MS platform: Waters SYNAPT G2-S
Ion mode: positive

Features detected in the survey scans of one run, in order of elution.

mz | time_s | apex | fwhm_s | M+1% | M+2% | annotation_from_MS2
267.121 | 349 | 7.2e3 | 32 | - | - |
207.101 | 349 | 1.9e3 | 20 | - | - |
285.184 | 352 | 6.0e4 | 17 | - | - | C19H25O2+
239.179 | 352 | 2.8e4 | 28 | - | - |
227.143 | 352 | 7.2e3 | 24 | - | - |
130.065 | 352 | 6.1e3 | 25 | - | - |
159.117 | 352 | 5.3e3 | 17 | - | - |
117.070 | 352 | 3.6e3 | 17 | - | - |
197.132 | 352 | 3.3e3 | 33 | - | - |
143.086 | 352 | 3.3e3 | 20 | - | - |
141.070 | 352 | 3.1e3 | 17 | - | - |
128.062 | 352 | 2.6e3 | 24 | - | - |
211.148 | 352 | 2.6e3 | 28 | - | - |
157.101 | 352 | 2.4e3 | 20 | - | - |
183.117 | 352 | 2.4e3 | 28 | - | - |
115.054 | 352 | 1.8e3 | 20 | - | - |
269.136 | 352 | 1.8e3 | 20 | - | - |
185.132 | 352 | 1.8e3 | 20 | - | - |
565.260 | 356 | 4.1e4 | 24 | 28 | - |
469.203 | 356 | 2.6e4 | 24 | - | - |
313.216 | 356 | 2.5e4 | 15 | 25 | - |
507.256 | 356 | 6.6e3 | 32 | - | - |
235.169 | 356 | 3.8e3 | 15 | - | - |
298.201 | 356 | 3.2e3 | 15 | - | - |
372.237 | 356 | 3.0e3 | 15 | - | - |
358.257 | 356 | 2.7e3 | 15 | - | - |
467.188 | 356 | 2.5e3 | 15 | - | - |
229.142 | 356 | 2.1e3 | 20 | - | - |
217.159 | 356 | 2.0e3 | 25 | - | - |
330.227 | 361 | 7.4e4 | 12 | 32 | 7 |
527.188 | 361 | 3.3e4 | 24 | - | - |
165.091 | 361 | 1.1e4 | 17 | - | - |
533.235 | 361 | 5.5e3 | 20 | 30 | - |
463.156 | 361 | 5.4e3 | 25 | - | - |
431.187 | 361 | 5.1e3 | 20 | 15 | - |
151.076 | 361 | 3.5e3 | 20 | - | - |
201.164 | 361 | 3.0e3 | 17 | - | - |
385.146 | 361 | 2.2e3 | 33 | - | - |
229.086 | 364 | 9.2e3 | 20 | - | - |
455.189 | 364 | 4.5e3 | 32 | - | - |
308.185 | 364 | 2.1e3 | 32 | - | - |
285.184 | 369 | 5.3e3 | 17 | - | - |
131.086 | 369 | 4.9e3 | 24 | - | - |
291.118 | 369 | 4.5e3 | 17 | - | - |
435.162 | 369 | 2.6e3 | 25 | - | - |
274.113 | 369 | 2.6e3 | 25 | - | - |
105.070 | 369 | 2.5e3 | 24 | - | - |
107.086 | 369 | 1.8e3 | 49 | - | - |
300.216 | 373 | 2.9e5 | 20 | 15 | - |
457.203 | 373 | 6.0e4 | 12 | - | - |
223.169 | 373 | 8.6e3 | 17 | - | - |
205.158 | 373 | 4.6e3 | 25 | - | - |
237.147 | 373 | 3.9e3 | 17 | - | - |
535.249 | 373 | 3.7e3 | 24 | - | - |
399.200 | 373 | 3.5e3 | 25 | - | - |
301.142 | 373 | 3.0e3 | 25 | - | - |
263.126 | 373 | 2.8e3 | 24 | - | - |
409.147 | 373 | 2.7e3 | 24 | - | - |
237.111 | 373 | 2.6e3 | 33 | - | - |
187.148 | 373 | 2.4e3 | 25 | - | - |
219.138 | 373 | 2.3e3 | 17 | - | - |
179.107 | 373 | 1.8e3 | 25 | - | - |
563.245 | 377 | 8.4e4 | 12 | - | - | C27H40NaO11+
329.211 | 377 | 4.7e4 | 24 | - | - |
274.143 | 377 | 1.4e4 | 29 | 19 | - |
332.183 | 377 | 1.2e4 | 24 | 21 | - |
411.162 | 377 | 6.9e3 | 15 | 19 | - |
299.200 | 377 | 6.4e3 | 15 | - | - |
296.125 | 377 | 5.4e3 | 29 | - | - |
269.190 | 377 | 5.0e3 | 29 | - | - |
317.210 | 377 | 4.6e3 | 15 | - | - |
255.210 | 377 | 3.5e3 | 24 | - | - |
133.101 | 377 | 2.8e3 | 29 | - | - |
229.124 | 377 | 2.7e3 | 29 | - | - |
151.112 | 377 | 2.2e3 | 42 | - | - |
109.102 | 377 | 2.0e3 | 62 | - | - |
491.266 | 377 | 1.9e3 | 17 | - | - |
235.132 | 377 | 1.9e3 | 44 | - | - |
261.148 | 377 | 1.9e3 | 40 | - | - |
273.221 | 377 | 1.7e3 | 15 | - | - |
310.201 | 381 | 3.0e6 | 12 | 16 | - |
251.128 | 381 | 6.2e4 | 17 | 14 | - |
412.284 | 381 | 2.6e4 | 17 | 28 | - |
430.294 | 381 | 1.8e4 | 25 | - | - |
121.102 | 381 | 1.5e4 | 17 | - | - |
271.205 | 381 | 1.5e4 | 12 | 21 | - |
273.110 | 381 | 1.4e4 | 29 | - | - |
253.195 | 381 | 1.4e4 | 17 | - | - |
505.239 | 381 | 1.2e4 | 17 | 25 | - |
358.258 | 381 | 1.1e4 | 17 | - | - |
149.096 | 381 | 1.0e4 | 25 | - | - |
447.236 | 381 | 1.0e4 | 20 | - | - |
165.091 | 381 | 9.3e3 | 17 | - | - |
365.120 | 381 | 2.9e3 | 25 | - | - |
245.154 | 381 | 1.8e3 | 12 | - | - |
204.087 | 385 | 1.0e4 | 15 | - | - |
354.227 | 385 | 6.8e3 | 20 | - | - |
289.217 | 385 | 5.3e3 | 24 | - | - |
201.055 | 385 | 5.2e3 | 15 | - | - |
336.217 | 389 | 9.0e4 | 20 | - | - |
287.200 | 389 | 4.4e4 | 17 | - | - |
429.115 | 389 | 3.0e4 | 13 | - | - |
185.096 | 389 | 2.0e4 | 13 | - | - |
549.265 | 389 | 1.6e4 | 24 | - | - |
413.177 | 389 | 1.5e4 | 17 | 21 | - |
333.242 | 389 | 4.3e3 | 25 | - | - |
427.197 | 389 | 3.3e3 | 29 | - | - |
353.158 | 389 | 2.6e3 | 24 | - | - |
297.221 | 389 | 2.5e3 | 29 | - | - |
205.122 | 389 | 1.8e3 | 17 | - | - |
302.233 | 393 | 1.2e6 | 12 | - | - |
356.243 | 393 | 9.6e4 | 12 | 18 | - |
265.141 | 393 | 8.2e3 | 17 | - | - |
529.260 | 393 | 7.7e3 | 22 | 31 | - |
331.229 | 393 | 6.9e3 | 17 | - | - |
177.091 | 393 | 5.9e3 | 24 | - | - |
231.101 | 393 | 5.7e3 | 17 | - | - |
277.215 | 393 | 2.2e3 | 32 | - | - |
312.217 | 398 | 2.5e5 | 29 | 15 | - |
451.193 | 398 | 2.1e4 | 17 | - | - |
448.305 | 398 | 8.9e3 | 24 | - | - |
253.143 | 398 | 8.0e3 | 25 | - | - |
439.193 | 398 | 5.3e3 | 17 | - | - |
431.297 | 398 | 3.2e3 | 24 | - | - |
189.164 | 398 | 3.0e3 | 29 | - | - |
163.076 | 398 | 2.9e3 | 20 | - | - |
334.199 | 398 | 2.8e3 | 20 | - | - |
235.169 | 398 | 2.8e3 | 24 | - | - |
319.152 | 398 | 2.6e3 | 20 | - | - |
215.105 | 398 | 2.3e3 | 29 | - | - |
233.117 | 398 | 2.0e3 | 33 | - | - |
204.087 | 401 | 1.3e4 | 20 | - | - |
344.243 | 401 | 1.0e4 | 22 | - | - |
295.151 | 401 | 9.9e3 | 33 | - | - |
138.055 | 401 | 9.8e3 | 22 | - | - |
391.135 | 401 | 7.7e3 | 24 | - | - |
367.135 | 401 | 6.6e3 | 17 | - | - |
277.142 | 401 | 6.4e3 | 25 | 19 | - |
476.191 | 401 | 5.5e3 | 29 | - | - |
411.162 | 401 | 3.6e3 | 20 | - | - |
151.076 | 401 | 3.0e3 | 20 | - | - |
191.106 | 401 | 3.0e3 | 25 | - | - |
279.157 | 401 | 2.6e3 | 20 | - | - |
293.136 | 401 | 2.3e3 | 37 | - | - |
147.117 | 401 | 2.1e3 | 44 | - | - |
231.139 | 401 | 2.1e3 | 17 | - | - |
207.174 | 401 | 1.9e3 | 29 | - | - |
140.069 | 401 | 1.8e3 | 52 | - | - |
314.232 | 406 | 4.4e5 | 12 | 16 | - |
355.263 | 406 | 1.5e5 | 15 | 23 | - |
373.273 | 406 | 3.2e4 | 15 | - | - |
255.159 | 406 | 1.6e4 | 12 | - | - |
337.252 | 406 | 8.7e3 | 15 | - | - |
589.298 | 406 | 6.0e3 | 15 | - | - |
533.271 | 406 | 5.8e3 | 20 | - | - |
453.208 | 406 | 4.2e3 | 32 | - | - |
281.226 | 406 | 2.3e3 | 17 | - | - |
237.185 | 406 | 2.0e3 | 33 | - | - |
219.174 | 410 | 1.5e4 | 28 | - | - |
357.278 | 410 | 1.1e4 | 20 | 23 | - |
165.091 | 410 | 9.0e3 | 17 | - | - |
237.148 | 410 | 8.1e3 | 20 | - | - |
319.189 | 410 | 8.1e3 | 17 | - | - |
591.313 | 410 | 6.3e3 | 20 | - | - |
301.180 | 410 | 4.5e3 | 28 | - | - |
412.284 | 410 | 4.4e3 | 17 | - | - |
413.265 | 410 | 2.5e3 | 89 | 29 | - |
353.194 | 410 | 2.1e3 | 33 | - | - |
358.258 | 413 | 7.6e4 | 12 | 24 | - |
535.287 | 413 | 3.8e4 | 20 | - | - |
257.226 | 413 | 3.4e4 | 17 | - | - |
317.174 | 413 | 1.1e4 | 29 | - | - |
441.209 | 413 | 7.6e3 | 15 | 23 | - |
283.241 | 413 | 6.3e3 | 20 | - | - |
414.299 | 413 | 6.2e3 | 20 | - | - |
275.126 | 413 | 4.1e3 | 54 | - | - |
432.309 | 413 | 3.9e3 | 32 | - | - |
321.167 | 413 | 2.1e3 | 24 | - | - |
161.133 | 413 | 2.1e3 | 53 | - | - |
213.146 | 413 | 2.0e3 | 32 | - | - |
209.117 | 418 | 1.1e5 | 13 | - | - |
415.193 | 418 | 7.8e4 | 17 | - | - |
251.128 | 418 | 9.3e3 | 13 | - | - |
261.110 | 418 | 7.7e3 | 24 | 15 | - |
533.234 | 418 | 3.8e3 | 25 | - | - |
199.021 | 418 | 3.1e3 | 17 | - | - |
328.248 | 422 | 2.1e5 | 17 | 16 | - |
255.211 | 422 | 1.6e4 | 17 | 18 | - |
489.245 | 422 | 1.5e4 | 24 | - | - |
340.248 | 422 | 6.2e3 | 17 | - | - |
273.221 | 422 | 5.0e3 | 21 | - | - |
413.178 | 422 | 4.9e3 | 20 | - | - |
393.152 | 422 | 3.7e3 | 17 | - | - |
347.220 | 422 | 2.4e3 | 17 | - | - |
357.279 | 426 | 6.4e3 | 25 | - | - |
163.149 | 426 | 2.1e3 | 23 | - | - |
344.189 | 426 | 1.8e3 | 20 | - | - |
384.274 | 430 | 1.8e4 | 23 | - | - |
414.300 | 430 | 9.0e3 | 13 | 31 | - |
283.172 | 430 | 4.7e3 | 25 | - | - |
437.214 | 435 | 3.9e3 | 25 | - | - |
342.264 | 438 | 1.3e4 | 16 | 26 | - |
443.223 | 438 | 2.8e3 | 20 | - | - |
416.316 | 441 | 3.0e4 | 15 | - | - |
355.263 | 441 | 7.6e3 | 12 | - | - |
271.188 | 441 | 4.0e3 | 15 | - | - |
288.290 | 446 | 3.4e4 | 12 | - | - |
299.125 | 450 | 3.4e4 | 20 | - | - |
214.253 | 450 | 5.7e3 | 28 | - | - |
242.284 | 466 | 3.5e3 | 24 | - | - |
329.229 | 466 | 2.8e3 | 20 | - | - |
350.254 | 466 | 2.3e3 | 28 | 30 | - |
115.965 | 466 | 1.9e3 | 128 | - | - |
268.264 | 474 | 1.9e4 | 23 | - | - |
316.321 | 474 | 9.4e3 | 16 | 19 | - |
258.279 | 477 | 1.5e4 | 28 | - | - |
285.203 | 477 | 7.0e3 | 16 | - | - |
337.235 | 477 | 2.6e3 | 12 | - | - |
337.105 | 482 | 5.6e4 | 16 | - | - |
307.187 | 482 | 1.9e3 | 16 | - | - |
359.240 | 490 | 9.3e3 | 16 | 18 | - |
241.178 | 494 | 7.8e3 | 16 | - | - |
332.330 | 494 | 3.6e3 | 15 | - | - |
139.988 | 502 | 4.0e3 | 125 | - | - |
100.957 | 502 | 2.0e3 | 120 | - | - |
402.357 | 502 | 1.9e3 | 13 | - | - |
358.368 | 510 | 2.1e3 | 13 | - | - |
365.136 | 513 | 2.1e4 | 12 | 20 | - |
269.209 | 518 | 2.9e3 | 15 | - | - |
335.220 | 518 | 2.6e3 | 12 | - | - |
313.234 | 518 | 1.8e3 | 15 | - | - |
360.363 | 518 | 1.8e3 | 25 | - | - |
335.126 | 522 | 1.3e5 | 12 | - | - |
351.099 | 522 | 5.7e4 | 12 | - | - |
595.345 | 522 | 3.5e3 | 23 | - | - |
149.024 | 522 | 2.9e3 | 20 | - | - |
301.141 | 525 | 1.6e4 | 20 | - | - |
639.378 | 530 | 2.6e3 | 12 | - | - |
228.233 | 538 | 4.6e3 | 16 | - | - |
311.127 | 541 | 5.3e3 | 12 | - | - |
327.251 | 541 | 3.3e3 | 13 | - | - |
313.214 | 541 | 3.1e3 | 16 | - | - |
283.225 | 541 | 2.6e3 | 16 | - | - |
463.304 | 541 | 2.2e3 | 12 | - | - |
327.101 | 541 | 1.9e3 | 12 | - | - |
419.278 | 541 | 1.8e3 | 12 | - | - |
375.250 | 546 | 2.1e3 | 15 | - | - |
331.225 | 546 | 2.0e3 | 15 | - | - |
350.266 | 550 | 3.0e3 | 12 | - | - |
309.203 | 550 | 3.0e3 | 15 | - | - |
297.240 | 553 | 2.0e4 | 12 | 15 | - |
473.344 | 558 | 9.7e3 | 20 | - | - |
429.318 | 558 | 8.0e3 | 16 | - | - |
341.266 | 558 | 7.9e3 | 16 | 22 | - |
517.370 | 558 | 4.5e3 | 28 | - | - |
385.292 | 558 | 4.4e3 | 13 | 22 | - |
443.333 | 558 | 2.1e3 | 28 | 20 | - |
399.308 | 558 | 2.0e3 | 36 | 21 | - |
311.255 | 570 | 4.6e4 | 16 | 16 | - |
355.281 | 570 | 1.6e4 | 20 | 20 | - |
327.228 | 570 | 3.0e3 | 16 | - | - |
373.233 | 570 | 2.2e3 | 21 | - | - |
371.256 | 570 | 1.7e3 | 20 | - | - |
337.234 | 574 | 1.8e4 | 12 | - | - |
256.263 | 574 | 2.7e3 | 15 | - | - |
171.149 | 574 | 1.9e3 | 283 | - | - |
282.279 | 578 | 5.6e3 | 33 | - | - |
184.889 | 578 | 2.3e3 | 92 | 11 | - |
413.288 | 578 | 1.9e3 | 15 | - | - |
170.097 | 581 | 6.3e3 | 244 | 18 | - |
325.271 | 590 | 1.1e4 | 16 | - | - |
369.297 | 594 | 1.4e4 | 16 | 20 | - |
413.323 | 594 | 1.1e4 | 16 | - | - |
457.349 | 594 | 7.0e3 | 25 | - | - |
550.627 | 598 | 1.3e4 | 12 | - | - |
229.141 | 606 | 4.4e3 | 248 | - | - |
427.338 | 614 | 2.6e3 | 20 | - | - |
217.105 | 630 | 6.0e3 | 251 | 12 | - |
273.167 | 630 | 2.7e3 | 246 | - | - |
362.926 | 630 | 2.0e3 | 146 | - | - |
413.265 | 634 | 1.6e4 | 16 | 22 | - |
429.239 | 634 | 9.0e3 | 16 | 31 | - |
173.079 | 634 | 7.0e3 | 248 | - | - |
317.120 | 634 | 1.9e3 | 248 | 16 | - |
393.296 | 637 | 1.1e4 | 15 | - | - |
357.147 | 650 | 1.9e3 | 36 | 17 | - |
441.297 | 662 | 2.0e3 | 24 | 37 | - |
457.270 | 662 | 1.8e3 | 24 | - | - |
215.126 | 701 | 3.3e3 | 243 | - | - |
610.183 | 709 | 1.2e4 | 16 | 62 | 46 |
684.201 | 709 | 3.4e3 | 20 | 60 | 40 |
631.111 | 709 | 2.6e3 | 16 | 64 | 49 |
705.132 | 709 | 1.8e3 | 16 | 51 | 41 |
685.435 | 742 | 2.6e3 | 12 | - | - |
701.407 | 745 | 2.2e3 | 12 | - | - |
536.164 | 793 | 6.9e3 | 20 | - | - |
103.956 | 793 | 6.0e3 | 20 | - | - |
144.982 | 793 | 3.5e3 | 20 | - | - |
394.873 | 793 | 3.0e3 | 17 | - | - |
105.954 | 793 | 2.7e3 | 23 | - | - |
232.896 | 793 | 1.9e3 | 17 | - | - |
226.951 | 797 | 1.2e4 | 17 | - | - |
242.925 | 797 | 1.1e4 | 20 | - | - |
362.926 | 797 | 7.2e3 | 17 | - | - |
378.899 | 797 | 6.8e3 | 17 | - | - |
158.964 | 797 | 6.0e3 | 25 | - | - |
446.886 | 797 | 6.0e3 | 17 | - | - |
430.913 | 797 | 5.8e3 | 17 | - | - |
258.899 | 797 | 5.2e3 | 17 | - | - |
462.861 | 797 | 3.8e3 | 17 | - | - |
122.925 | 797 | 3.5e3 | 17 | - | - |
718.836 | 797 | 3.3e3 | 12 | - | - |
106.951 | 797 | 3.1e3 | 28 | - | - |
582.862 | 797 | 3.0e3 | 12 | - | - |
786.823 | 797 | 2.9e3 | 12 | - | - |
194.118 | 797 | 2.9e3 | 20 | 18 | - |
650.848 | 797 | 2.8e3 | 12 | - | - |
802.796 | 797 | 2.6e3 | 12 | - | - |
514.873 | 797 | 2.3e3 | 17 | - | - |
566.887 | 797 | 2.2e3 | 17 | - | - |
498.900 | 797 | 2.2e3 | 12 | - | - |
174.938 | 797 | 2.1e3 | 17 | - | - |
310.912 | 797 | 2.0e3 | 12 | - | - |
634.875 | 797 | 2.0e3 | 12 | - | - |
598.835 | 797 | 1.9e3 | 12 | - | - |
124.087 | 801 | 4.3e4 | 12 | - | - |
247.167 | 801 | 2.6e4 | 20 | - | - |
118.087 | 801 | 1.5e4 | 17 | - | - |
156.042 | 801 | 9.0e3 | 28 | - | - |
230.140 | 801 | 8.6e3 | 15 | - | - |
140.068 | 801 | 7.2e3 | 25 | - | - |
165.114 | 801 | 5.0e3 | 20 | - | - |
189.114 | 801 | 4.0e3 | 12 | - | - |
125.083 | 801 | 3.8e3 | 243 | - | - |
213.112 | 801 | 2.9e3 | 32 | - | - |
148.087 | 801 | 2.7e3 | 28 | - | - |
115.965 | 804 | 1.4e4 | 12 | - | - |
182.962 | 804 | 2.8e3 | 12 | - | - |
137.965 | 804 | 2.8e3 | 16 | - | - |
113.964 | 825 | 1.5e4 | 36 | - | - |
191.941 | 825 | 2.2e3 | 40 | - | - |
137.988 | 829 | 1.5e4 | 28 | 6 | - |
195.912 | 829 | 1.2e4 | 28 | - | - |
190.933 | 829 | 6.5e3 | 28 | - | - |
141.959 | 829 | 4.4e3 | 31 | - | - |
126.972 | 829 | 4.0e3 | 28 | 14 | - |
158.962 | 829 | 3.4e3 | 28 | - | - |
218.928 | 829 | 3.3e3 | 28 | 16 | - |
236.939 | 829 | 3.2e3 | 28 | - | - |
112.956 | 829 | 3.2e3 | 23 | - | - |
130.967 | 829 | 2.9e3 | 20 | - | - |
117.935 | 829 | 2.8e3 | 36 | - | - |
142.967 | 829 | 2.8e3 | 28 | - | - |
208.944 | 829 | 2.7e3 | 36 | - | - |
167.918 | 829 | 2.3e3 | 31 | - | - |
245.894 | 829 | 2.0e3 | 28 | - | - |
114.972 | 829 | 2.0e3 | 23 | - | - |
131.951 | 829 | 1.9e3 | 32 | - | - |
